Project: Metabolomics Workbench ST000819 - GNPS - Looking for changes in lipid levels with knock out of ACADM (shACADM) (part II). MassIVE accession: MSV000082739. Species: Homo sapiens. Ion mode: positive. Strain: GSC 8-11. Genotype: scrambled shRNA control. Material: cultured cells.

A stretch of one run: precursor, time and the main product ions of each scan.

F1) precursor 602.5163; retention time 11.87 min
strong (>30%): 88.1135 602.5156

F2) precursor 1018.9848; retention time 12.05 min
strong (>30%): 577.5153 605.5457 717.6725 719.6867 745.7024
medium (5-30%): 523.4692 551.4993 579.5302 633.5772 691.6544 773.7333
weak (<5%): 663.6240 689.6425

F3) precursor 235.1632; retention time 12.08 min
strong (>30%): 118.1229 179.1073
medium (5-30%): 57.0733 86.0980 158.0121 218.1100
weak (<5%): 98.9776 101.1206

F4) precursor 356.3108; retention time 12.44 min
strong (>30%): 88.1131 339.3447 356.3161
medium (5-30%): 102.1285 227.1261 249.1836 253.1435 321.2765 322.3191 339.2054
weak (<5%): 339.2523 339.2836

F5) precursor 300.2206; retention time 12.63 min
strong (>30%): 283.1777 283.2630
medium (5-30%): 88.1131 89.0614 102.1294 133.0858 177.1121 247.1682 247.2398 265.1784 265.2170 265.2516 283.2253
weak (<5%): 130.9378 187.0015

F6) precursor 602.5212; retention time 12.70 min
strong (>30%): 88.1134 602.5143

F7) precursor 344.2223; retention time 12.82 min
strong (>30%): 327.0769
medium (5-30%): 88.1136 98.9847 174.9911 250.9988 327.0072 327.1992
weak (<5%): 133.0857 215.0241

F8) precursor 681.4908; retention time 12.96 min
strong (>30%): 664.4551
medium (5-30%): 496.2668 552.3296 608.3927
weak (<5%): 495.2670

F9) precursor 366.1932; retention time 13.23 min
strong (>30%): 88.1131 279.0923 366.1976
medium (5-30%): 201.0452
weak (<5%): 331.2527

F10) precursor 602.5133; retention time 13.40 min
strong (>30%): 88.1136 602.5157

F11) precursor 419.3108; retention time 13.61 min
strong (>30%): 149.0230 419.3147
medium (5-30%): 71.0884 85.1027 127.1481 275.1635 293.1739 358.9512 384.3159 402.3502
weak (<5%): 57.0726 88.1129 167.0345 255.1091 315.1900 318.1880 332.2421 340.9432 363.1724 377.1793 383.3272 384.2815 401.3458 402.2073 402.2886

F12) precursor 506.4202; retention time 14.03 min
strong (>30%): 116.1436 506.4186
medium (5-30%): 88.1134

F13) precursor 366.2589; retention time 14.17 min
strong (>30%): 88.1124 279.0925
medium (5-30%): 201.0456 366.2614
weak (<5%): 331.2547

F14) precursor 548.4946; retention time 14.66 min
strong (>30%): 149.0591 419.3510 475.4139 548.5016
medium (5-30%): 107.0490 163.1112 167.0690 531.4106 531.4750

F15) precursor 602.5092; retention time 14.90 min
strong (>30%): 88.1131 602.5137
weak (<5%): 212.1165

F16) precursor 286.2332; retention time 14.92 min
strong (>30%): 251.2002 269.2110 286.2362
medium (5-30%): 88.1130 141.1279 155.1421 205.1942 215.1782 223.2042 233.1898 251.9698 268.9945 269.1749 269.2462
weak (<5%): 59.0644 81.0716 121.1016 135.1174

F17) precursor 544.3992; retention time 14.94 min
strong (>30%): 154.1200 413.2675 544.3949
medium (5-30%): 509.3358
weak (<5%): 88.1141 227.0774 355.2822 383.3225 413.3180 497.3012 527.3544 527.4529

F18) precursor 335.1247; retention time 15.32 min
strong (>30%): 335.1241
medium (5-30%): 88.1132 116.1435 149.0226 256.9630
weak (<5%): 98.9790 133.9850 205.9188 247.0199 291.0140 317.2054

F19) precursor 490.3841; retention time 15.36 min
strong (>30%): 207.1006 473.3962 490.3887
medium (5-30%): 88.1130 100.1131 165.0909 455.3384 473.2794
weak (<5%): 391.2824

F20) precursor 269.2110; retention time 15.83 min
strong (>30%): 186.9937 251.1993 251.9687 269.2098
medium (5-30%): 104.9925 165.0377 209.0910 210.1699 233.1912 252.1803
weak (<5%): 81.0714 88.1124 93.0719 132.1393 135.1179 141.1279 144.1540 215.1789 223.2041 227.1413 251.1642 252.1581 252.2304

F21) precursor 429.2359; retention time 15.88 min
strong (>30%): 429.2407
medium (5-30%): 88.1142 383.3305
weak (<5%): 59.0636 89.1159 102.1291 103.1335 116.1457 132.1389 165.0901 295.1906 303.0097 309.1753 325.0267 341.0178 344.2258 368.8835 368.9696 368.9927 369.0636 369.0923 369.1998 371.1637 412.2303 412.3013 412.3411

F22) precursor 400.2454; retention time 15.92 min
strong (>30%): 88.1131 400.2498
medium (5-30%): 102.1286 271.1534 383.2276 383.2786
weak (<5%): 339.9695

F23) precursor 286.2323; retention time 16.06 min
strong (>30%): 251.1997 269.2106
medium (5-30%): 59.0634 88.1133 141.1272 155.1433 215.1788 223.2028 233.1894 251.9689 269.1705 269.2458
weak (<5%): 95.0863 102.1282 121.1023 135.0819 135.1160 205.1939 251.1622 251.2357 268.9980

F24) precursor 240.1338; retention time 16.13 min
strong (>30%): 127.0868 240.1347
medium (5-30%): 85.0406 149.0235 180.9780 195.1224 198.0898 198.1219 223.1181 223.1549
weak (<5%): 84.0830 88.1135 139.0483 153.1018 155.1185 157.9737 162.0055 164.0789 177.0544 181.0967 198.1559 222.1573 223.0961 225.1364

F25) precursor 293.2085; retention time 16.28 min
strong (>30%): 88.1130 102.1281 293.2083
medium (5-30%): 172.9865 237.1114
weak (<5%): 275.1991

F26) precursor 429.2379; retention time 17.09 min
strong (>30%): 429.2414
medium (5-30%): 88.1133 383.3302
weak (<5%): 59.0635 89.1176 102.1286 103.1312 116.1443 132.1363 142.0864 165.0909 264.9839 295.1958 308.9668 309.1727 324.9900 325.0162 339.8598 341.0146 368.9586 369.0030 369.0865 369.1930 371.1636 376.9343 385.0013 412.2227 412.3024

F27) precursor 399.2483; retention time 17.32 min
strong (>30%): 338.9672 399.2502
medium (5-30%): 59.0632 88.1132 102.1278 199.0727 256.9647 299.1610 339.1529 381.3147 382.3501
weak (<5%): 173.0928 180.9788 234.9233 279.0851 294.9936 317.2030 339.0330 362.9070

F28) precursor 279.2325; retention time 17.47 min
strong (>30%): 88.1134 98.9764 149.0231 158.9963 159.0325 201.0461 219.0536
medium (5-30%): 158.0126 205.0860 219.0179 219.0897

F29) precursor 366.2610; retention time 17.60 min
strong (>30%): 88.1124 279.0926
medium (5-30%): 201.0451 366.2624

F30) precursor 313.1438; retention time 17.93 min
strong (>30%): 91.0554 149.0231 205.0853 313.1420
medium (5-30%): 59.0634 296.2289
weak (<5%): 239.0679 296.1993
